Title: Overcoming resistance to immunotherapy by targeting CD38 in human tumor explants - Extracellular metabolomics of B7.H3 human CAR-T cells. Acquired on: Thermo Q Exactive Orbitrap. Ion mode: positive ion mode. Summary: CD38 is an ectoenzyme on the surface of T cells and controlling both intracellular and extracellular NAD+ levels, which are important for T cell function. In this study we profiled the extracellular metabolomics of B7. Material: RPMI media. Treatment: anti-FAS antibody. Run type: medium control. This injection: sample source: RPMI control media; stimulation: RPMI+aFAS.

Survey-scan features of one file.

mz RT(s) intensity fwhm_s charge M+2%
241.082 325 5.0e5 38 - -
232.135 325 3.9e5 9 - -
392.076 325 2.8e5 7 - -
377.094 325 2.8e5 13 - -
192.066 326 1.7e6 18 - -
144.102 327 2.4e6 21 1 -
245.150 327 1.6e6 20 - -
136.076 327 1.1e6 71 - -
132.120 327 1.1e6 10 - -
258.109 327 4.9e5 17 - -
134.103 327 3.3e5 18 - -
269.137 327 2.9e5 15 - -
371.237 327 2.8e5 11 - -
132.094 328 1.8e6 8 - -
217.097 328 6.6e5 20 - -
174.132 328 5.2e5 22 - -
210.080 328 4.7e5 17 - -
352.978 328 3.4e5 5 - -
217.119 328 2.9e5 24 - -
86.087 328 2.7e5 13 - -
175.119 329 1.2e6 39 - -
291.170 329 8.3e5 28 - -
120.045 329 4.1e5 14 - -
419.220 329 3.3e5 7 - -
343.064 331 3.8e5 30 - -
198.113 331 2.9e5 29 - -
244.154 332 3.2e5 26 - -
222.088 332 3.1e5 22 - -
86.100 333 1.9e6 9 - -
132.113 333 1.1e6 13 - -
102.066 333 9.1e5 11 - -
75.031 333 3.7e5 18 - -
255.130 333 3.2e5 14 - -
221.092 334 2.6e6 23 - -
138.116 334 1.3e6 17 - -
86.094 334 1.3e6 10 - -
86.093 334 7.9e5 16 - -
86.075 334 6.7e5 20 - -
270.145 334 5.1e5 25 - -
416.261 334 4.8e5 16 - -
187.144 334 4.7e5 30 - -
269.125 334 4.6e5 22 - -
313.152 334 3.0e5 13 - -
319.116 334 2.9e5 9 - -
172.097 334 2.6e5 16 - -
289.118 334 2.6e5 18 - -
132.061 335 2.7e6 18 - -
463.159 335 2.7e5 11 - -
132.092 336 1.4e6 21 - -
227.086 336 6.4e5 14 - -
201.168 339 3.7e5 51 - -
175.087 339 3.7e5 17 - -
526.222 339 2.7e5 21 - -
320.134 340 9.8e5 21 - -
100.076 340 2.7e5 17 - -
151.144 341 5.6e5 11 - -
109.101 341 3.4e5 10 - -
200.092 341 3.1e5 10 - -
222.096 342 4.1e5 22 - -
168.139 342 3.5e5 20 - -
303.228 342 3.2e5 21 - -
73.076 343 1.4e6 5 - -
137.082 343 8.9e5 5 - -
125.071 343 6.7e5 13 - -
168.077 343 5.9e5 23 - -
174.113 343 5.3e5 22 - -
466.201 343 5.2e5 9 - -
687.215 343 4.8e5 26 - -
122.072 343 4.3e5 10 - -
154.098 343 4.2e5 5 - -
144.066 343 4.1e5 16 - -
114.055 343 3.7e5 17 - -
123.067 343 3.3e5 7 - -
208.119 343 3.2e5 7 - -
276.090 343 3.1e5 17 - -
202.108 343 3.1e5 20 - -
204.087 343 3.0e5 13 - -
176.092 343 2.8e5 14 - -
138.067 343 2.8e5 7 - -
152.082 343 2.8e5 7 - -
99.055 343 2.7e5 13 - -
194.085 344 1.0e6 70 - -
158.082 344 1.0e6 13 - -
162.076 344 6.3e5 26 - -
308.117 344 4.2e5 12 - -
333.091 344 4.1e5 15 - -
146.980 344 4.0e5 39 - -
242.114 344 3.6e5 22 - -
160.061 344 3.2e5 8 - -
149.064 344 3.0e5 12 - -
155.107 344 2.7e5 8 - -
200.165 345 2.8e6 49 - -
213.099 345 1.5e6 25 - -
186.076 345 4.8e5 12 - -
142.087 345 3.4e5 8 - -
85.029 345 3.3e5 7 - -
144.139 345 2.9e5 10 - -
207.124 345 2.8e5 17 - -
370.234 347 1.5e6 52 1 -
98.071 347 9.0e5 8 - -
202.119 347 4.6e5 20 - -
164.067 347 3.9e5 21 - -
158.093 347 3.7e5 14 - -
112.112 347 2.9e5 34 - -
160.097 348 8.8e5 13 - -
123.041 348 6.9e5 21 - -
84.081 348 3.3e5 25 - -
178.123 348 3.2e5 16 - -
102.091 349 2.8e5 24 - -
112.051 350 1.8e6 11 - -
132.143 351 2.0e6 13 - -
350.182 351 1.4e6 23 1 -
193.155 352 2.3e6 10 1 -
106.086 352 1.1e6 15 - -
82.065 352 7.9e5 20 - -
236.124 352 6.9e5 37 - -
135.110 352 4.3e5 10 - -
358.197 352 4.2e5 20 - -
118.081 353 2.4e6 6 - -
80.050 353 9.9e5 22 - -
132.114 353 9.7e5 24 - -
118.080 353 7.8e5 6 - -
130.050 353 2.8e5 20 - -
86.093 355 1.7e6 6 - -
118.099 355 5.2e5 14 - -
86.105 355 4.0e5 13 - -
132.062 356 2.5e6 13 - -
86.099 356 1.8e6 16 - -
132.085 356 1.4e6 8 - -
132.119 356 1.2e6 16 - -
132.118 356 1.2e6 13 - -
115.076 356 8.8e5 18 - -
86.075 356 8.3e5 13 - -
118.072 356 6.7e5 7 - -
86.087 356 4.5e5 16 - -
134.109 357 2.2e6 14 - -
118.122 357 1.2e6 7 - -
223.165 357 9.6e5 8 - -
416.261 357 8.6e5 16 1 -
326.192 357 8.4e5 18 - -
86.100 357 8.3e5 14 - -
86.119 357 6.3e5 5 - -
288.192 358 5.8e5 18 - -
217.082 358 5.4e5 18 - -
291.640 358 5.1e5 16 - -
176.066 359 2.3e6 17 - -
156.042 359 6.4e5 18 - -
329.142 359 6.2e5 14 - -
185.165 359 6.0e5 29 - -
118.076 359 4.4e5 20 - -
132.109 360 3.0e6 21 - -
73.076 360 1.7e6 7 - -
132.110 360 1.6e6 17 - -
176.140 360 1.5e6 9 - -
231.098 360 1.4e6 21 - -
132.085 360 1.1e6 17 - -
70.073 360 2.8e5 16 - -
91.735 360 2.8e5 30 - -
119.084 362 2.7e6 17 - -
132.142 362 2.3e6 11 - -
257.147 362 1.3e6 15 - -
132.112 362 9.2e5 7 - -
236.163 362 3.5e5 11 - -
210.080 362 3.3e5 15 - -
86.118 363 7.8e5 11 - -
174.132 363 4.0e5 14 - -
258.108 363 3.1e5 9 - -
118.093 365 1.1e6 10 - -
291.203 365 4.2e5 10 - -
140.068 366 1.9e6 21 - -
118.053 366 1.2e6 11 - -
144.066 366 2.9e5 21 - -
84.064 367 3.3e5 25 - -
237.196 368 4.6e5 45 - -
171.028 370 3.5e5 11 - -
104.107 370 3.4e5 54 - -
303.228 370 3.4e5 8 - -
110.071 370 2.7e5 13 - -
135.028 371 2.6e6 6 - -
248.149 371 9.2e5 14 - -
276.108 371 6.7e5 21 - -
117.057 371 5.4e5 6 - -
203.055 371 4.7e5 22 - -
120.081 372 1.8e6 14 - -
150.051 372 1.5e6 18 - -
142.123 372 7.9e5 74 - -
90.066 372 7.9e5 11 - -
239.086 372 6.1e5 8 - -
188.080 373 1.1e6 17 - -
193.134 373 3.1e5 60 - -
115.123 373 3.0e5 15 - -
205.019 373 2.6e5 16 - -
190.078 374 9.6e5 17 - -
206.095 374 9.6e5 14 - -
337.162 374 4.1e5 9 - -
322.176 374 3.2e5 13 - -
188.061 375 1.2e6 8 - -
205.107 375 1.1e6 17 - -
189.068 375 6.6e5 14 - -
205.084 375 4.6e5 13 - -
188.139 375 3.2e5 18 - -
205.176 375 3.2e5 17 - -
130.065 376 1.1e6 18 - -
194.023 376 9.0e5 25 - -
85.029 376 6.2e5 23 - -
115.054 376 5.6e5 17 - -
289.118 376 2.7e5 10 - -
170.060 378 2.3e6 20 1 -
143.073 378 1.1e6 18 - -
142.065 378 7.6e5 15 - -
150.079 378 5.1e5 21 - -
157.072 378 4.0e5 20 - -
155.075 378 2.6e5 18 - -
208.118 379 2.3e6 22 1 -
150.067 379 1.5e6 16 - -
249.061 379 1.3e6 21 - -
150.009 379 9.0e5 10 - -
203.103 379 7.4e5 15 - -
243.053 379 7.3e5 16 - -
133.028 379 5.7e5 13 - -
132.991 379 2.8e5 18 - -
74.060 379 2.8e5 57 - -
106.049 380 1.4e6 21 - -
205.087 380 1.0e6 18 - -
134.032 380 9.3e5 18 - -
105.037 380 9.2e5 23 - -
409.187 380 8.2e5 16 - -
160.108 380 7.1e5 16 - -
117.057 380 6.6e5 15 - -
145.084 380 6.4e5 17 - -
160.076 380 6.2e5 18 - -
158.077 380 2.7e5 15 - -
132.081 381 3.1e6 18 - -
158.068 381 2.0e6 20 - -
150.048 381 9.4e5 17 - -
150.107 381 8.2e5 14 - -
140.044 381 7.0e5 18 - -
205.082 381 5.2e5 15 - -
115.021 381 4.9e5 22 - -
74.024 381 4.5e5 17 - -
196.097 381 4.0e5 22 - -
191.085 381 3.5e5 15 - -
188.058 381 3.4e5 8 - -
176.114 381 2.6e5 20 - -
282.120 382 5.6e5 14 - -
218.121 382 4.7e5 24 - -
151.058 383 2.8e6 22 - -
118.123 383 2.8e6 6 - -
109.063 383 2.2e6 22 - -
155.069 383 1.9e6 21 - -
87.026 383 1.9e6 24 - -
73.076 383 1.7e6 5 - -
151.055 383 1.2e6 23 - -
100.051 383 8.9e5 12 - -
227.079 383 8.7e5 20 - -
98.071 383 5.6e5 8 - -
110.071 383 4.3e5 6 - -
75.026 383 3.5e5 16 - -
138.055 384 1.9e6 17 - -
188.081 384 7.9e5 17 - -
133.037 384 7.5e5 22 - -
206.095 384 6.1e5 7 - -
105.001 384 5.3e5 17 - -
136.031 384 4.5e5 18 - -
107.066 384 4.4e5 23 - -
241.082 384 4.3e5 32 - -
150.068 386 6.2e5 18 - -
213.124 386 6.1e5 17 - -
156.077 386 5.2e5 17 - -
189.087 386 3.6e5 18 - -
150.077 386 2.9e5 20 - -
152.063 387 1.7e6 23 - -
133.036 387 5.8e5 23 - -
150.039 387 4.4e5 15 - -
148.043 387 2.9e5 18 - -
371.149 388 2.6e5 13 - -
253.109 389 1.1e6 10 - -
178.123 389 8.6e5 20 - -
388.190 389 4.2e5 17 - -
187.144 389 3.9e5 64 - -
104.071 390 2.6e6 24 - -
238.109 390 7.4e5 14 - -
130.050 391 2.8e6 16 - -
374.109 391 9.7e5 12 1 -
275.091 391 7.5e5 10 - -
186.076 391 6.2e5 29 - -
199.064 391 3.8e5 15 - -
250.051 391 2.8e5 27 - -
270.135 393 7.1e5 13 - -
373.113 393 5.0e5 12 - -
130.061 393 4.8e5 15 - -
282.049 393 3.5e5 12 - -
374.137 393 3.2e5 10 - -
175.087 393 2.8e5 19 - -
487.179 394 1.8e6 10 1 -
204.087 394 1.3e6 24 - -
230.102 394 8.4e5 20 - -
334.178 394 3.1e5 13 - -
263.124 394 3.0e5 14 - -
266.075 395 2.1e6 14 1 -
126.055 395 3.8e5 61 - -
348.066 395 3.6e5 14 - -
203.082 396 7.3e5 45 - -
222.097 396 5.9e5 30 - -
232.082 396 3.2e5 18 - -
113.048 396 3.1e5 10 - -
224.113 396 3.0e5 16 - -
221.113 396 2.8e5 18 - -
149.024 397 8.8e5 45 1 -
308.108 400 2.7e5 15 - -
166.108 401 2.2e6 13 1 -
160.097 401 1.0e6 17 - -
178.108 401 6.7e5 15 - -
269.125 401 6.5e5 23 - -
159.077 401 5.4e5 19 - -
314.107 401 4.5e5 24 - -
111.055 401 3.5e5 74 - -
279.159 401 2.9e5 39 - -
90.055 402 5.7e5 30 - -
222.088 402 3.6e5 24 - -
205.132 402 2.7e5 20 - -
228.196 403 1.1e6 50 - -
199.069 403 3.9e5 12 - -
177.087 404 1.5e6 14 - -
146.981 404 4.9e5 42 - -
109.101 404 4.8e5 45 - -
134.081 405 6.4e5 17 - -
102.092 405 3.0e5 17 - -
172.133 406 2.2e6 48 - -
114.092 406 1.6e6 46 - -
234.077 406 1.5e6 36 - -
186.160 406 1.3e6 39 - -
144.982 406 1.1e6 35 - -
237.087 406 9.7e5 20 - -
286.105 406 9.4e5 15 1 -
276.090 406 6.2e5 26 - -
232.108 406 6.0e5 15 - -
243.060 406 5.4e5 9 - -
154.086 406 5.1e5 20 - -
261.121 406 4.9e5 41 - -
392.288 406 3.9e5 151 - -
155.107 406 3.7e5 51 - -
166.098 406 3.5e5 56 - -
145.072 406 3.2e5 13 - -
226.180 406 2.6e5 48 - -
133.072 406 2.6e5 13 - -
239.139 408 2.0e6 56 1 -
158.154 408 1.8e6 21 1 -
203.103 408 9.3e5 14 1 68
112.087 408 9.1e5 21 - -
168.139 408 5.4e5 44 - -
86.060 408 4.8e5 39 - -
236.056 408 4.4e5 23 - -
200.053 408 4.4e5 13 - -
146.045 408 4.1e5 13 - -
267.059 408 4.0e5 13 - -
283.122 408 3.8e5 85 - -
158.093 408 3.2e5 41 - -
137.082 408 2.8e5 11 - -
146.154 408 2.7e5 59 - -
158.081 412 2.4e6 23 1 -
73.076 412 1.2e6 7 - -
102.066 412 3.9e5 16 - -
98.071 412 3.2e5 5 - -
74.024 415 1.3e6 14 - -
267.145 415 5.3e5 14 - -
185.092 415 3.6e5 43 - -
84.081 415 3.1e5 26 - -
104.074 415 2.9e5 13 - -
169.134 415 2.9e5 49 - -
203.139 416 1.0e6 16 - -
162.113 416 8.1e5 15 - -
107.967 416 6.4e5 26 - -
181.029 416 3.7e5 34 - -
168.077 417 2.6e6 12 1 -
156.077 417 1.4e6 24 1 -
199.058 417 4.3e5 21 - -
300.646 417 4.1e5 28 - -
290.124 417 3.7e5 48 - -
124.024 417 3.1e5 34 - -
158.118 418 2.2e6 15 1 -
291.640 418 2.0e6 34 2 -
333.091 418 9.3e5 11 1 -
116.107 418 8.8e5 8 - -
166.052 418 4.7e5 27 - -
687.216 418 4.4e5 13 1 -
125.108 418 2.9e5 46 - -
186.088 419 1.4e6 9 1 -
214.083 419 7.8e5 10 - -
182.093 419 4.3e5 14 - -
225.135 419 4.2e5 10 - -
275.110 419 3.1e5 10 - -
144.102 420 9.8e5 17 - -
206.078 420 5.9e5 24 - -
263.146 420 5.3e5 36 - -
328.160 420 4.7e5 7 - -
413.142 420 3.7e5 9 - -
367.150 422 1.9e6 15 1 -
227.103 422 1.1e6 12 - -
258.992 422 5.4e5 21 - -
